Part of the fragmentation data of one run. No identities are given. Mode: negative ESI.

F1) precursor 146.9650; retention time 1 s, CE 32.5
61.987=999

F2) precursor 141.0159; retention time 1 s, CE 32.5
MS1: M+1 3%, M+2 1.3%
59.012=999

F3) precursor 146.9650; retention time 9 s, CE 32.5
61.987=999

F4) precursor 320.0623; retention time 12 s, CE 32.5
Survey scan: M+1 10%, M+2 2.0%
86.023=43
110.023=999
111.007=120
128.034=281
172.060=57
196.061=45
216.051=41
240.051=234

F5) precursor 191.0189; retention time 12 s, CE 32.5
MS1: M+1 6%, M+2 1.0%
57.033=47
85.028=282
87.007=419
111.007=999
129.018=71
173.008=31
191.019=156

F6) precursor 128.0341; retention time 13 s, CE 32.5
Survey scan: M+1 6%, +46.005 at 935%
82.028=25
84.044=7
128.034=999

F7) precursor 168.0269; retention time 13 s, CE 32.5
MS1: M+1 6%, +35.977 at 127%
78.958=999
98.023=48
100.039=530
140.032=73
150.016=31
168.027=793

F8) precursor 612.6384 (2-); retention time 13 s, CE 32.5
92.099=97
92.927=999
94.924=649
96.921=125
150.885=89
152.883=139
193.993=68
210.840=85
234.972=69
268.801=94
270.796=93
343.238=70
345.804=66
358.842=79
360.797=86
378.155=75
378.809=73
400.790=108
436.766=89
458.746=107
460.790=82
608.588=77
691.959=78

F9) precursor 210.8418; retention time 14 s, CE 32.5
92.927=927
94.924=999

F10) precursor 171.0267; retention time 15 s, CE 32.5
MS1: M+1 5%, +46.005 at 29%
89.023=999

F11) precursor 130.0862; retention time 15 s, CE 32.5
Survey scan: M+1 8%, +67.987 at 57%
88.039=47
130.086=999

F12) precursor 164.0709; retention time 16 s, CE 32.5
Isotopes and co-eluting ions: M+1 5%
72.008=351
91.054=36
103.054=45
104.034=119
147.044=999
164.071=518

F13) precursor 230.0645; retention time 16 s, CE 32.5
61.987=65
70.061=48
72.008=115
74.023=77
89.023=435
92.099=99
92.110=36
100.039=73
118.050=999
124.006=41
148.043=796
175.796=48
230.065=63

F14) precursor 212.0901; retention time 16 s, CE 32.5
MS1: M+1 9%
88.039=54
130.086=999

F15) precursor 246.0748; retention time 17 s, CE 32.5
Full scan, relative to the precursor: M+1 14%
72.008=71
92.927=30
147.044=259
164.071=999

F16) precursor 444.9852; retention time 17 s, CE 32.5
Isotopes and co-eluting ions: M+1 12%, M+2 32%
59.012=70
116.971=999
141.016=127
198.975=35

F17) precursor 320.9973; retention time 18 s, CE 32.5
59.012=935
78.958=220
89.023=68
92.101=90
92.926=67
96.921=624
114.947=50
116.971=999
141.016=843
178.906=62
182.962=53
238.862=91
260.893=853
302.838=70

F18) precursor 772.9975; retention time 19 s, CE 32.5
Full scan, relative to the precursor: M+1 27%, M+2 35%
69.995=64
85.108=56
92.038=59
92.100=182
92.927=92
94.924=97
116.971=999
124.936=69
141.016=289
142.006=64
177.866=65
198.975=111
280.894=167
280.979=189
362.898=160
444.902=129
521.908=71
526.911=129

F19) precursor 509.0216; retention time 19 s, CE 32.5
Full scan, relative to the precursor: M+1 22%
59.012=263
92.097=78
92.102=150
92.927=270
94.924=304
141.016=999
223.020=95
307.001=86

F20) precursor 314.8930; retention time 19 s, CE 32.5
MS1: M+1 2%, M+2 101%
92.927=999
116.971=47
150.885=47

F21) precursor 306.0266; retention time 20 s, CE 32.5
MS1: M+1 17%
59.012=999
60.016=311
74.023=67
92.100=55
99.055=76
128.034=171
141.016=547
142.019=519
143.045=279
160.007=49
179.046=44
210.088=73
272.089=37

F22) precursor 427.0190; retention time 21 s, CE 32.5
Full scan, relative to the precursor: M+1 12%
59.012=377
92.100=109
92.926=142
141.016=999

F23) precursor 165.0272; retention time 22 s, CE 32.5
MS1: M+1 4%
83.024=999
96.968=103
149.008=110

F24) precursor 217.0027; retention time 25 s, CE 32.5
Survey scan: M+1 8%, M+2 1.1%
59.012=999
78.958=346
96.968=806
174.992=327
198.917=69
217.002=305

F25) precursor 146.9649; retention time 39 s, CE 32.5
61.987=999

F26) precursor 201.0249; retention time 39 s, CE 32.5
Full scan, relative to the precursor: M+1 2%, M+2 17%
59.012=999
78.958=69
97.103=32
157.035=83
201.026=175

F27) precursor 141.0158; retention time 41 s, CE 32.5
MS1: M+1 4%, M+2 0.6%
59.012=999

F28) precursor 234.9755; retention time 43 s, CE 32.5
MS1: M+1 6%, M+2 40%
59.012=999
131.972=30
207.952=48

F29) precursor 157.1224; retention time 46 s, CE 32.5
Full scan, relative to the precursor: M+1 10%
53.040=22
57.033=23
59.012=267
97.065=38
98.938=56
111.080=38
113.096=86
113.925=124
114.933=50
139.075=51
157.122=999

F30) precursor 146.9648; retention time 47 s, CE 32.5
61.987=999

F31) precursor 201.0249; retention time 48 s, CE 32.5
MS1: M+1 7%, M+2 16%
59.012=999
78.958=36
157.035=69
201.025=201

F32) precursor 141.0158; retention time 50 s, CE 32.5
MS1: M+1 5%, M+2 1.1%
59.012=999

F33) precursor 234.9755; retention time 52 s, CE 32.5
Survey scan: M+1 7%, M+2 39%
59.012=999
175.961=34
207.951=62

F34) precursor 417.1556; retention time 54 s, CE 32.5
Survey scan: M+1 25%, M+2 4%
59.012=999

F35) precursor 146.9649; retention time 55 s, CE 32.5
61.987=999

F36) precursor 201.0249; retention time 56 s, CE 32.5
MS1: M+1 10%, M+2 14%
59.012=999
78.958=32
99.925=50
157.035=89
158.893=38
159.014=40
201.025=173

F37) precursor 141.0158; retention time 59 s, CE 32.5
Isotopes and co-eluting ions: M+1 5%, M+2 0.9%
59.012=999

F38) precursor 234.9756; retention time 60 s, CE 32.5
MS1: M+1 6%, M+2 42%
59.012=999
148.938=30
207.951=57

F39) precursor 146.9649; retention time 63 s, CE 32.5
61.987=999

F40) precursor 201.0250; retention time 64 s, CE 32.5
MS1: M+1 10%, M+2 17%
59.012=999
99.924=47
157.035=67
201.025=162

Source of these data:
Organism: Homo sapiens
Mass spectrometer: Thermo Q Exactive Orbitrap
Extract: methanol
Material: melanoma cells
Method: negative ion mode, C18 reversed phase
Strain: A375
Sample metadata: chromatography: Reversed phase; Phenomenex Kinetex C18 (30 x 2.1mm,1.7 um)
Study: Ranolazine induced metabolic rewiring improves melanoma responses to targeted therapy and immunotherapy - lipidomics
